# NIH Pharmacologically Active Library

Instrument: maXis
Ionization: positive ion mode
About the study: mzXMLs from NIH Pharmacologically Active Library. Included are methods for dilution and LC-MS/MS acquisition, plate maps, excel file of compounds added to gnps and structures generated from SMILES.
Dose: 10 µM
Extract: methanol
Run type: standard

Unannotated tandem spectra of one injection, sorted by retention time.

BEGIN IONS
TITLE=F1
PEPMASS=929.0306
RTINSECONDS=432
397.0747 100
399.0707 87
356.0503 26
302.0013 20
398.0795 19
401.0656 14
403.0652 11
400.0747 11
402.0696 10
360.0374 10
END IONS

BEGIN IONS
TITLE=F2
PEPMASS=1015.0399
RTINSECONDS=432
435.0488 100
437.0411 74
433.0520 70
439.0334 45
379.0076 32
434.0487 30
380.9996 23
355.2956 23
356.2792 21
128.9551 20
END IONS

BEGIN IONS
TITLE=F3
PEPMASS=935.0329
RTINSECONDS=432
399.0693 100
401.0690 58
400.0757 41
397.0780 38
360.0450 17
315.9985 15
261.9482 14
398.0870 13
302.0056 12
281.0327 12
END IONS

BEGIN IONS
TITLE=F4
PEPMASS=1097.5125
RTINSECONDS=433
435.0494 100
433.0509 70
437.0462 53
436.0529 23
434.0527 13
439.0425 8
381.0023 7
438.0491 7
379.0041 5
383.0001 4
END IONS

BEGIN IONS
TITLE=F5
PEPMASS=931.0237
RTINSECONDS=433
397.0749 100
399.0710 85
433.0641 27
398.9799 25
398.0723 25
433.0378 23
303.9980 23
401.0750 21
358.0453 21
288.9943 19
END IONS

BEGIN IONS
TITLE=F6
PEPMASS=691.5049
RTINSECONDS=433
691.4985 100
689.4839 44
265.9709 37
476.2710 37
200.1429 36
621.4260 34
162.9007 31
403.3249 31
117.0500 30
358.7666 30
END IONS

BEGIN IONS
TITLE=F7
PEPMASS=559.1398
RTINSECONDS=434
559.1321 100
213.1185 27
123.0772 24
225.0392 24
479.3555 24
300.0536 23
287.8755 22
552.5182 22
310.8362 21
439.3491 21
END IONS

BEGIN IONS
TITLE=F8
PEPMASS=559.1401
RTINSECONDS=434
559.1363 100
184.8876 51
282.0512 32
225.0930 29
290.2746 28
143.0198 25
242.1159 25
250.1906 25
305.1673 25
532.6858 25
END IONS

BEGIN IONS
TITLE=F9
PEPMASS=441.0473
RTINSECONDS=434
384.9963 100
354.9483 56
284.8955 53
382.9948 50
438.0467 48
439.0443 46
282.8991 40
384.0058 40
324.9423 33
387.0003 28
END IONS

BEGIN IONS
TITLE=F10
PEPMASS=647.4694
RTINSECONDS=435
647.4703 100
603.3914 20
562.3672 15
410.2613 15
423.1996 15
222.1347 14
537.4045 14
553.2294 13
269.1548 12
282.8391 12
END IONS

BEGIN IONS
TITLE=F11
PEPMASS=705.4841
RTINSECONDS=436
705.4771 100
383.1409 44
495.2600 40
551.3160 39
217.1147 30
327.0933 30
496.2596 30
377.1980 26
292.2277 25
156.9497 25
END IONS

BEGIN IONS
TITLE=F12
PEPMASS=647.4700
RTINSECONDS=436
647.4662 100
536.3669 64
124.0861 54
128.9528 53
241.8620 51
589.4321 51
135.0000 49
271.1568 49
335.1221 49
214.1220 48
END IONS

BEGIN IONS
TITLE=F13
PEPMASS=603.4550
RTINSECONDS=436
568.0073 100
407.8863 93
490.2495 91
161.0591 88
274.1375 88
430.2027 86
599.8667 83
517.4114 81
245.0980 79
482.3319 79
END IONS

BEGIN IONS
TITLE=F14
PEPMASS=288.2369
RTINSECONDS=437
272.2003 100
273.2055 68
256.1712 26
258.1827 24
263.1513 19
274.2148 18
230.1522 16
122.0614 13
46.0577 13
91.0670 12
END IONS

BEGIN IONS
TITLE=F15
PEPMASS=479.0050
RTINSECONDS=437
326.8544 100
424.9484 89
324.8512 88
422.9530 84
383.9131 82
426.9472 81
368.8978 77
425.9444 71
381.9128 64
140.9824 56
END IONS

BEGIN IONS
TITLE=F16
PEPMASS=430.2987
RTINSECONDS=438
379.0047 100
278.9029 69
348.9580 68
279.9078 50
318.9384 47
352.9246 40
290.1863 39
357.0440 39
229.1872 37
319.9586 37
END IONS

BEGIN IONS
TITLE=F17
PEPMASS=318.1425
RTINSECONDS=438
141.0232 100
114.0112 59
161.0959 27
133.1000 25
106.0756 22
119.0871 17
123.1191 14
143.0840 14
121.0914 13
178.1268 13
END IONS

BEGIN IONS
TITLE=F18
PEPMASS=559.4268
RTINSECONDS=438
301.2123 100
129.9967 36
309.1715 30
184.8858 29
91.0537 27
335.1365 27
413.1971 25
515.3234 25
136.1052 23
323.9189 22
END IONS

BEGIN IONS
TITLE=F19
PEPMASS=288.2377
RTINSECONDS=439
272.2029 100
273.2068 49
258.1863 38
216.1375 36
274.1540 25
185.1257 24
263.1565 24
79.0391 23
246.1875 23
220.9021 22
END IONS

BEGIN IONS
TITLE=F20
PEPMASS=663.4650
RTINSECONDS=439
495.2646 100
496.2673 58
383.1412 56
439.1982 54
661.4528 43
551.3254 40
440.2034 32
384.1389 20
552.3268 16
608.3967 16
END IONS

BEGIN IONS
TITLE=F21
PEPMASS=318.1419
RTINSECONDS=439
141.0187 100
114.0091 51
178.1223 37
134.0881 34
295.1986 32
179.0627 29
180.0788 28
103.0555 28
122.1054 25
135.8547 25
END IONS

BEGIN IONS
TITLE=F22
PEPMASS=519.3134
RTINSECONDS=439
519.3087 100
517.4238 58
517.3906 55
176.1160 50
429.9674 48
109.1020 40
148.0545 39
123.1214 37
420.1769 37
517.3470 37
END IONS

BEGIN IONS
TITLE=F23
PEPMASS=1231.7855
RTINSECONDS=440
1199.7727 100
1198.7671 95
1213.7545 41
993.6105 39
954.5422 39
996.5894 36
1175.6992 36
1200.7764 36
939.5723 36
733.4232 30
END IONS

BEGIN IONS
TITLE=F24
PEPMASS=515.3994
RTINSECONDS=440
515.3939 100
250.0629 27
157.0856 25
174.9032 23
123.1170 22
315.1673 21
257.2474 20
298.1503 20
437.9653 20
469.3556 20
END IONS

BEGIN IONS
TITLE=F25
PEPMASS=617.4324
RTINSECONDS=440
523.6160 100
381.2211 86
471.3022 80
576.4199 80
395.6872 74
572.4798 73
341.2087 71
194.1212 69
302.2089 69
571.4207 69
END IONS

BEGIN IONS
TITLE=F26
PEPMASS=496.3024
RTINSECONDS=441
235.0640 100
214.1280 95
192.0526 90
494.3036 90
114.0931 88
285.6882 86
139.1031 85
435.3578 85
464.1829 85
269.7822 83
END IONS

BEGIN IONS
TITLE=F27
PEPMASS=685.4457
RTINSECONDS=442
685.4366 100
683.4372 5
346.7864 4
503.2823 4
604.3846 4
210.0066 4
623.3890 4
629.3763 4
634.3943 4
273.1401 3
END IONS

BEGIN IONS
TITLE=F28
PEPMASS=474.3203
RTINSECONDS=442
362.1872 100
306.1260 88
250.0625 43
471.3587 28
472.3633 22
307.1277 22
363.1967 19
251.0687 13
174.0446 11
251.9253 10
END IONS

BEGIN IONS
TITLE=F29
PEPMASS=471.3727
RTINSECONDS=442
250.0624 100
362.1845 77
306.1239 47
307.1336 28
363.1841 21
184.8820 17
301.9772 17
133.9868 16
230.0802 16
355.3108 16
END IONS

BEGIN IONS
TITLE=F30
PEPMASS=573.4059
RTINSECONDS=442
536.7454 100
515.4596 96
185.1242 94
517.3501 85
362.1904 83
297.2486 81
376.7345 81
347.1757 80
443.2167 80
543.0114 80
END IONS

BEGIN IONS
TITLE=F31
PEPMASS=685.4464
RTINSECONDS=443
209.1107 100
288.2744 95
668.8785 93
415.3244 92
129.9833 90
143.1008 88
288.1426 86
438.1823 86
614.8369 83
632.9316 83
END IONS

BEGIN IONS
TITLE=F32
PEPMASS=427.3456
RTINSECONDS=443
133.1060 100
121.0894 93
286.2470 90
211.0810 78
158.9622 76
218.8103 76
391.2383 76
221.2666 72
116.0745 69
150.1349 69
END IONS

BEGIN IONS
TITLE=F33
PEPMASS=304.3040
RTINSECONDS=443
149.1100 100
165.0288 95
231.1956 95
91.0614 89
152.1094 86
200.1121 86
236.2373 81
204.0475 79
224.9618 79
161.0846 77
END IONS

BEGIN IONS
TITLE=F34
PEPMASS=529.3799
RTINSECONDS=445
529.3727 100
365.8016 24
335.1880 23
304.2538 20
303.2445 19
198.1461 19
453.1394 19
213.0606 17
207.1209 16
395.2838 16
END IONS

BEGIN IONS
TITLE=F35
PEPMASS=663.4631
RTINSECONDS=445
495.2636 100
383.1397 83
439.1993 63
440.2066 51
327.0868 45
551.3245 42
441.2079 41
327.0751 39
496.2718 37
661.4637 37
END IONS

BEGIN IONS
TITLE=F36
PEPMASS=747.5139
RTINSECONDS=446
747.5038 100
709.3935 42
251.0910 39
687.4688 31
269.1023 30
206.0882 26
233.0831 20
94.9887 18
635.3322 17
47.9364 17
END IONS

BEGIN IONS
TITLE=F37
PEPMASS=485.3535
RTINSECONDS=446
483.3506 100
177.1663 67
306.1940 62
109.1042 60
301.7628 60
223.1654 54
246.1151 54
440.3194 52
226.1574 50
282.1770 50
END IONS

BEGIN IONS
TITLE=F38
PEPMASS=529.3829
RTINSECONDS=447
184.8942 100
150.0935 76
231.1502 69
355.3296 69
432.1372 69
288.2000 64
466.2392 64
284.0826 60
440.9696 60
226.9423 55
END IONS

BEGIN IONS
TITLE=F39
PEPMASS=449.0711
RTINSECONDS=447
381.0027 100
280.9003 85
278.9048 53
282.8985 41
379.0038 36
336.9576 32
381.9964 28
383.0023 27
340.9459 20
338.9478 18
END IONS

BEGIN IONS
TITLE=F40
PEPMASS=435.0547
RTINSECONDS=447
381.0037 100
435.0484 91
278.9084 81
352.9442 67
282.9006 66
338.9622 65
280.9021 59
382.0133 58
433.0444 57
354.9364 56
END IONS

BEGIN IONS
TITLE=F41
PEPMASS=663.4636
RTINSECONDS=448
495.2596 100
439.2054 94
551.3326 75
552.3239 75
607.3959 59
383.1385 57
440.2100 50
661.4564 43
215.1456 40
384.1491 38
END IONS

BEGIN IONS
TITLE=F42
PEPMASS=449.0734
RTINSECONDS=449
278.9066 100
380.9960 57
282.8920 37
280.9010 35
379.9994 33
269.0205 30
447.2959 30
213.2692 28
319.9262 25
243.9617 25
END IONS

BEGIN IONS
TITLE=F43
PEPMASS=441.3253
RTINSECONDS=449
441.3221 100
284.8956 95
439.0517 65
326.9396 49
299.9187 45
123.1013 44
354.9574 43
383.0000 42
282.8978 40
133.1033 36
END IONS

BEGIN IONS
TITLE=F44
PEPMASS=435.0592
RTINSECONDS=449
435.0640 100
280.9020 92
278.9055 65
380.9986 52
379.0038 38
350.9535 28
282.8999 27
336.9584 26
322.9490 26
334.9633 25
END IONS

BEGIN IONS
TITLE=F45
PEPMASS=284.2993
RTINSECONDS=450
185.1199 100
130.1231 81
254.1376 77
165.9859 74
179.1795 71
220.8694 62
200.1960 60
102.0956 58
197.1159 57
169.0889 56
END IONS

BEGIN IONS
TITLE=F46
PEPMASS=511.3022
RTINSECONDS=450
275.1164 100
481.3349 89
467.8724 79
256.2455 77
179.0730 76
250.1492 71
339.0826 69
478.3528 69
318.7737 68
508.3211 68
END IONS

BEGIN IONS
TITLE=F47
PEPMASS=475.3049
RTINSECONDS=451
251.0450 100
307.1090 63
252.0529 40
363.1724 35
473.3328 29
308.1158 17
309.1116 15
292.0808 14
364.1722 13
244.0175 13
END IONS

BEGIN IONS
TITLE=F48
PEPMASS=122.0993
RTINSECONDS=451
106.0657 100
122.0955 74
107.0734 61
100.9628 42
92.0514 33
END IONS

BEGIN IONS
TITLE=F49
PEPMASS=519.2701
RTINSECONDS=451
517.3780 100
517.3665 96
245.0789 78
162.9115 68
357.0790 68
356.3047 67
516.3418 65
349.9430 64
259.1273 63
136.9562 60
END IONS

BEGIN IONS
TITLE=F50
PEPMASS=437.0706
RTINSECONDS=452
280.9008 100
278.9032 70
435.0655 68
282.8997 58
381.0029 55
338.9538 48
395.0175 46
300.9873 32
397.0171 32
297.9233 31
END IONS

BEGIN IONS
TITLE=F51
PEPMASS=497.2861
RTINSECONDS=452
441.2130 100
442.2316 67
495.2601 57
145.1041 49
324.1517 47
242.1963 46
244.9172 43
475.6672 40
134.0927 39
258.0779 39
END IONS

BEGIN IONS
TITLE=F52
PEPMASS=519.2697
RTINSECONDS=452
519.2621 100
479.2707 18
517.3526 8
480.2743 7
481.2979 6
295.1540 6
517.1141 5
307.1023 5
313.0999 5
493.1399 5
END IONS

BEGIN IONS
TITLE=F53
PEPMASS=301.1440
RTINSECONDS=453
286.2160 100
287.2244 82
194.9760 65
144.0401 60
272.2049 51
222.9655 49
212.2354 46
134.0650 43
143.9638 43
207.9091 42
END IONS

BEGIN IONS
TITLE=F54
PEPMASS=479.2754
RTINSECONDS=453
251.0465 100
252.0510 39
307.1091 33
137.1336 23
420.0751 23
309.1125 22
153.0712 22
215.1222 21
339.3289 21
121.1309 20
END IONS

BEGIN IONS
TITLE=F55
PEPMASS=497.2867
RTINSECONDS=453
497.2829 100
441.2181 66
442.2166 32
495.3293 25
385.1341 25
287.0522 20
254.8652 19
196.1702 19
354.1673 16
495.2651 16
END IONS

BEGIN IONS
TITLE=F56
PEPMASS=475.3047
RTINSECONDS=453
251.0474 100
307.1081 84
363.1725 31
401.2211 22
252.0486 21
308.1065 18
345.1602 16
364.1748 11
147.1164 10
289.0978 9
END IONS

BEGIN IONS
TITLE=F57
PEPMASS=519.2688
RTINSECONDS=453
479.2687 100
480.2750 21
402.2235 13
517.3831 9
401.2378 8
420.9975 7
474.5310 7
252.0526 7
108.0816 7
206.1595 7
END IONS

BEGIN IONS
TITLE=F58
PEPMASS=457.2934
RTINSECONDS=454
345.1619 100
401.2221 84
402.2240 68
289.0981 39
147.1177 30
189.1536 29
340.3563 28
319.3824 26
137.9505 26
108.9690 25
END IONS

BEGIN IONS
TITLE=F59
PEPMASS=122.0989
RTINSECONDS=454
106.0668 100
107.0722 92
108.0754 51
116.9746 48
95.8577 42
93.0472 37
END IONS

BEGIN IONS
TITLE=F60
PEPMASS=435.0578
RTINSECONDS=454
381.0032 100
280.8996 56
378.9965 35
338.9514 34
433.0541 34
382.9953 33
383.9891 33
184.8941 25
277.1842 25
278.9012 25
END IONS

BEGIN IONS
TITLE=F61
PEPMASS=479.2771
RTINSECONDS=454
251.0524 100
252.0511 58
212.1290 18
105.0451 17
357.9719 17
190.9014 17
274.9720 16
278.0797 16
123.1189 15
235.0243 15
END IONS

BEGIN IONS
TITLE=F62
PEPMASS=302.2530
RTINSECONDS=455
286.2162 100
212.2411 28
287.2228 24
91.0534 22
222.9654 20
286.8500 19
259.1888 19
288.2304 19
113.0581 18
127.8771 18
END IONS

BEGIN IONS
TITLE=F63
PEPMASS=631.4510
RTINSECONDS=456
585.4446 100
318.1385 85
103.1343 83
328.3110 83
404.2127 77
483.4515 77
383.9732 76
273.1333 73
518.4595 73
629.4757 73
END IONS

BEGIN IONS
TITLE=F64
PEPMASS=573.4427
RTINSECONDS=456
325.1883 100
187.1416 93
326.8305 85
536.2194 81
247.0618 80
326.0970 78
486.0807 75
254.8461 71
268.1272 71
528.3949 71
END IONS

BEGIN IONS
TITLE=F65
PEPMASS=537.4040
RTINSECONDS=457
497.2774 100
537.3965 68
251.0455 37
192.1904 29
363.1642 27
498.2852 25
129.9900 24
253.8779 24
483.2896 24
227.1340 23
END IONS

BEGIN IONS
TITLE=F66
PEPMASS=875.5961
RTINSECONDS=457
199.0743 100
277.1113 71
872.6031 59
873.6262 55
872.2398 51
217.1117 50
120.0338 49
149.8496 49
57.0498 47
433.0682 47
END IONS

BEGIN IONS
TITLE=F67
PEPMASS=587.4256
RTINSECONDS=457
585.6835 100
519.2668 96
404.8210 84
486.0236 76
186.8973 75
251.1832 73
254.1665 72
275.9627 67
303.2267 67
133.0782 66
END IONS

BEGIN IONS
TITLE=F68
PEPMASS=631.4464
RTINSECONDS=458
631.4412 100
216.1373 63
184.8914 52
179.1452 47
429.0887 45
517.3270 42
591.2889 42
314.1997 40
629.4705 40
161.1323 38
END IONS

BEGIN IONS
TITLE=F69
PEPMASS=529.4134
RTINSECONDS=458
218.2039 100
168.8990 98
320.2282 94
348.7866 90
484.2177 90
429.3073 87
504.4121 85
184.8831 83
264.1239 83
323.6825 83
END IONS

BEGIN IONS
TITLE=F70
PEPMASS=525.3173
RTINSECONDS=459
275.1109 100
525.3134 61
229.1543 46
179.0759 32
322.1946 30
139.0748 29
482.2661 27
192.1406 26
268.2900 25
252.8672 24
END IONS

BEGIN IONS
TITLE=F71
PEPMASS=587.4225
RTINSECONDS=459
587.4171 100
519.2613 33
520.2482 26
585.3607 20
584.8831 17
419.2308 16
530.3087 15
584.3884 15
585.2561 15
280.9443 15
END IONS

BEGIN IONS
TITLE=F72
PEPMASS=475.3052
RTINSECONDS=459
251.0471 100
307.1085 45
363.1676 33
308.1089 24
252.0494 22
112.0802 18
159.0774 17
453.2742 17
473.3463 16
211.9664 15
END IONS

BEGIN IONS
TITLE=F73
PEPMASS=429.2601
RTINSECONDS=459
293.1242 100
379.0192 42
278.8985 41
241.0887 36
294.1339 34
317.1239 29
297.9850 27
155.9700 27
174.1274 27
180.1776 27
END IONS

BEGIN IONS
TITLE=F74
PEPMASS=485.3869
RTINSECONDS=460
485.3821 100
193.2097 11
174.1169 11
184.8831 11
348.3258 11
189.9234 10
303.1643 10
433.4284 10
165.0848 10
187.1224 10
END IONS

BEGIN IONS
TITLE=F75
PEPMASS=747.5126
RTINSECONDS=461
251.0936 100
205.0865 81
216.1377 55
403.2138 52
252.0925 47
745.5505 47
187.0747 43
688.4474 40
744.5350 39
709.3768 39
END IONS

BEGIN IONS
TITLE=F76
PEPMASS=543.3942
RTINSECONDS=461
432.2191 100
540.8653 90
111.1151 84
469.4541 83
500.2410 83
175.0899 81
515.5853 81
209.1045 79
99.0462 78
185.0319 78
END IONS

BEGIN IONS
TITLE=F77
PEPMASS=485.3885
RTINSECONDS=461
159.1275 100
147.1332 95
329.1732 78
175.1110 77
124.1148 75
186.0702 69
272.2457 68
311.1869 68
279.2251 66
306.2144 66
END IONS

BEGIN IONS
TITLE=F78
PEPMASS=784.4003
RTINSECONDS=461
784.3921 100
326.0972 90
312.0816 63
327.0963 28
122.0936 25
328.0923 24
295.1286 21
215.8552 20
118.9915 19
550.6805 19
END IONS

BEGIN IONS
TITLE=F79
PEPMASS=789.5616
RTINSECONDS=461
786.3865 100
235.1002 95
787.3868 88
677.4362 79
730.5241 71
312.0921 62
600.7244 62
618.3939 58
586.2323 56
649.9319 56
END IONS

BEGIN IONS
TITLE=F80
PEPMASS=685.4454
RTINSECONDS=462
685.4375 100
578.3563 14
683.4319 12
256.1694 10
441.2281 10
611.3912 10
97.0637 9
150.1445 9
420.2339 9
102.0920 9
END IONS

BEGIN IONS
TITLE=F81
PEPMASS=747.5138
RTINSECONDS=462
269.1048 100
575.3678 88
687.5001 82
223.0916 78
262.1419 73
252.0947 72
234.0883 70
187.0789 67
233.0840 59
744.5345 59
END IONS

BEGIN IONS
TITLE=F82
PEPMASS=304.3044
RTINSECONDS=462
212.2369 100
84.9402 71
224.9632 71
199.0602 61
123.9686 59
301.8800 58
289.1655 56
198.2215 55
133.0690 54
229.0938 53
END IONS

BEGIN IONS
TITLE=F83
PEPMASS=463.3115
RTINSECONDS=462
184.8875 100
333.2337 72
193.0438 70
421.2585 68
281.9092 63
365.9762 62
407.0252 62
129.9876 61
72.9895 59
278.2188 59
END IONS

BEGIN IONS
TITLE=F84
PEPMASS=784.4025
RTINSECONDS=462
784.3917 100
327.1004 77
326.0995 71
312.0846 39
313.0778 37
122.0935 21
328.1070 18
295.1335 18
758.1204 17
781.4984 17
END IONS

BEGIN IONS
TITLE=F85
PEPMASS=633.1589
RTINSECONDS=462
633.1531 100
631.4255 59
285.0100 22
387.4597 20
227.0289 20
155.0120 19
504.3629 19
630.7294 18
149.0539 18
439.7912 18
END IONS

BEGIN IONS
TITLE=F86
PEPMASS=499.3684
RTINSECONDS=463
238.8043 100
170.0934 91
423.2462 91
151.1485 87
237.0850 87
281.0378 87
180.1428 82
421.7448 76
460.8144 76
345.2163 75
END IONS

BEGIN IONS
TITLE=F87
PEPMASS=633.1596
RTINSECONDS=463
631.4114 100
225.0387 82
158.9593 80
545.9642 74
318.1773 71
358.0779 71
366.1512 71
563.3394 70
286.9945 68
408.2277 67
END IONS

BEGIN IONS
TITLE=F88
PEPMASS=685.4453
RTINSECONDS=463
270.9599 100
449.2786 92
454.5504 92
226.9539 88
683.3829 88
175.1347 83
447.3023 83
548.7114 83
197.1105 77
537.2010 77
END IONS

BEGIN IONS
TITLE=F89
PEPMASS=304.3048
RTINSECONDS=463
212.2382 100
224.9558 88
194.9659 71
144.0455 64
286.2061 52
301.8900 49
197.1189 46
239.9558 42
115.0442 41
145.0451 40
END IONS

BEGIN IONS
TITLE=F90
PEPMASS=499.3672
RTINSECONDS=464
499.3627 100
497.3382 32
357.2900 30
133.9820 29
143.0839 26
497.3766 26
497.8313 26
350.3791 25
203.1072 23
226.9449 23
END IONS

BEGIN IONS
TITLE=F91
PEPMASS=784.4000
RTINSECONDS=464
784.3892 100
326.0923 82
327.1057 61
312.0823 40
295.1279 27
313.0838 22
328.0954 18
781.5093 15
782.5308 14
185.8829 13
END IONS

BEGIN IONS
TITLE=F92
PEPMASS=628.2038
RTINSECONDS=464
355.0652 100
225.0452 96
625.4099 88
299.0616 73
280.2008 63
626.4378 62
554.3764 59
359.1999 58
267.0093 55
539.3066 53
END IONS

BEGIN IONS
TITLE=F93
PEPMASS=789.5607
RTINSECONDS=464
789.5521 100
313.0733 41
326.0906 41
568.4130 41
313.0945 41
305.1967 38
565.2867 38
328.1098 36
677.4290 31
296.1223 31
END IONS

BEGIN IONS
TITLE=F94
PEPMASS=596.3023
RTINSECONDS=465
497.2766 100
340.3483 42
441.2176 42
514.7448 40
498.2897 38
140.0080 37
148.1221 37
89.0760 36
316.2948 36
287.3080 35
END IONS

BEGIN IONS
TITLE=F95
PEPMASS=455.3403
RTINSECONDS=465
392.3836 100
409.2395 96
352.2628 86
260.2724 84
371.1761 84
411.2126 80
397.3668 78
401.2245 76
404.0400 76
159.0847 72
END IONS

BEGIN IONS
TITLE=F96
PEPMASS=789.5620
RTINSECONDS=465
313.0867 100
511.3517 73
786.4005 65
328.1004 56
124.0882 54
235.0921 45
787.3883 38
269.2817 38
233.1510 36
493.6655 36
END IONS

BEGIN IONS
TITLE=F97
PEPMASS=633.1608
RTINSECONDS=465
631.4233 100
184.8841 77
631.4362 60
419.2385 53
124.0815 44
149.0440 43
223.1172 43
226.9418 43
129.9989 41
433.0427 41
END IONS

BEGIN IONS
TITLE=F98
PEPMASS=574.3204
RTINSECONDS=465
537.3137 100
147.1189 85
116.0154 74
543.2699 74
417.1993 57
291.1147 48
368.1263 47
347.1776 43
361.1476 40
445.1906 39
END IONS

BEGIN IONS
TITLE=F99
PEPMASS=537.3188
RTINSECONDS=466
282.2772 100
120.0839 61
486.2430 55
401.1055 51
190.8682 50
232.7929 49
497.2618 49
299.3093 48
257.7743 47
329.0889 47
END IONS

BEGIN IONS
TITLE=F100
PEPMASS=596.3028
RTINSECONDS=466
185.9943 100
200.1484 96
311.3100 94
252.8743 92
201.8640 91
412.2348 91
286.1894 89
397.1174 87
422.9679 87
497.2773 87
END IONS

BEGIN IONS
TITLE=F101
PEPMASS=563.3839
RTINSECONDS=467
561.4067 100
252.1177 56
520.3644 56
158.9734 55
244.0304 53
155.0046 52
276.1215 52
347.1679 52
184.8936 51
560.3737 51
END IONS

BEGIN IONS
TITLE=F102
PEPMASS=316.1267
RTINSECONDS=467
260.0605 100
156.0119 56
154.0150 48
135.0787 42
119.0858 41
197.0838 38
105.0734 37
126.0082 33
141.0197 33
147.0835 30
END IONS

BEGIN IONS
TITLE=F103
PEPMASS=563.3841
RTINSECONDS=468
512.5712 100
341.2121 92
379.0090 92
339.7321 90
390.2030 87
503.3231 87
179.0679 85
195.9750 83
373.0040 83
329.3756 81
END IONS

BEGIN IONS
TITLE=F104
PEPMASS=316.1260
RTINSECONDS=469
300.2320 100
105.0421 57
260.0587 54
301.2382 51
198.0897 46
235.0496 45
174.0959 42
107.8726 33
88.8940 33
102.0959 32
END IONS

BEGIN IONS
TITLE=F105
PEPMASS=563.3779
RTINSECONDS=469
563.3780 100
561.3940 34
181.1245 22
239.1365 20
321.8517 20
456.7000 19
134.0719 18
391.2317 17
47.9943 17
219.0720 17
END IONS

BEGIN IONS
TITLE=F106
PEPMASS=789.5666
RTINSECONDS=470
511.3618 100
329.1154 89
207.0997 70
314.0831 69
674.4651 65
786.4819 61
219.1751 57
279.0891 57
729.5447 54
327.1070 53
END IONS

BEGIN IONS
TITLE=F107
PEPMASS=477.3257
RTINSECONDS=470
475.3264 100
477.3228 78
153.0547 69
365.1902 44
251.0464 37
253.0685 34
125.0592 27
142.1429 27
475.4265 25
295.2398 24
END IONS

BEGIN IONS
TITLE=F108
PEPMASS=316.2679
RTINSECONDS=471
316.2649 100
300.2276 49
230.1562 17
301.2377 14
302.7835 10
210.1076 8
248.1299 8
302.0963 8
146.0974 7
202.1216 7
END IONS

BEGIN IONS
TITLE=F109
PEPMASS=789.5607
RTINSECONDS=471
789.5491 100
279.0845 24
511.3465 20
235.0930 19
568.4188 18
786.3955 16
393.1497 13
678.4346 13
208.1026 13
551.3307 12
END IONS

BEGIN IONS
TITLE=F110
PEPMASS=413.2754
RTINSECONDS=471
124.0463 100
123.0994 92
321.6843 92
149.0540 90
230.1496 90
88.9166 88
300.2641 88
162.0281 82
248.0640 80
107.0846 78
END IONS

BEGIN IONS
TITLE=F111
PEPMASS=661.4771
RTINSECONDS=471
439.2076 100
549.3352 100
551.3286 62
496.2758 60
225.0777 56
550.3483 45
179.0717 43
197.0800 35
122.1033 34
659.6092 34
END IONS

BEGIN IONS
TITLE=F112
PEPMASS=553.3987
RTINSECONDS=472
234.1131 100
550.6224 95
551.4389 87
313.1805 76
551.6346 68
169.1115 60
551.3768 60
111.0357 52
124.1307 51
317.2168 46
END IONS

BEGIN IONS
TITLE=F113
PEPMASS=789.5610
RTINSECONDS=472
789.5499 100
729.5242 23
787.5889 18
677.4219 18
568.4225 16
730.5406 16
505.2755 15
279.0912 14
297.1081 13
565.3055 12
END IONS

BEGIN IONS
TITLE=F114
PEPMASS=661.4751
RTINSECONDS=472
550.3364 100
225.0777 62
495.2626 48
439.2097 45
207.0687 41
549.3448 39
437.2142 38
383.1497 37
659.4830 37
551.3255 35
END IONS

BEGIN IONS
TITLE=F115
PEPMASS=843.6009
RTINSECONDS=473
755.5057 100
756.5021 45
813.5938 27
757.5134 25
843.5914 25
297.1583 20
498.2806 19
713.4239 19
771.5051 18
715.4144 18
END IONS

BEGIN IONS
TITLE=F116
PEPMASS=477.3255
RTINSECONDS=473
153.0539 100
125.0591 59
171.0640 38
475.3193 35
365.1893 25
154.0592 21
305.1691 18
135.0446 17
126.0650 16
418.2878 11
END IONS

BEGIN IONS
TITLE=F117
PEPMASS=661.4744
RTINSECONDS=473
327.0749 100
549.3383 92
437.2163 89
226.0846 85
552.3175 83
225.0790 79
495.2646 79
207.0636 76
438.2349 74
601.4609 74
END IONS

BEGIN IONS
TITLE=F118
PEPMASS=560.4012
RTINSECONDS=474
560.4000 100
388.2397 59
500.3819 47
179.0762 44
305.1715 44
500.3488 41
236.1314 38
519.2534 29
252.1212 29
169.0389 27
END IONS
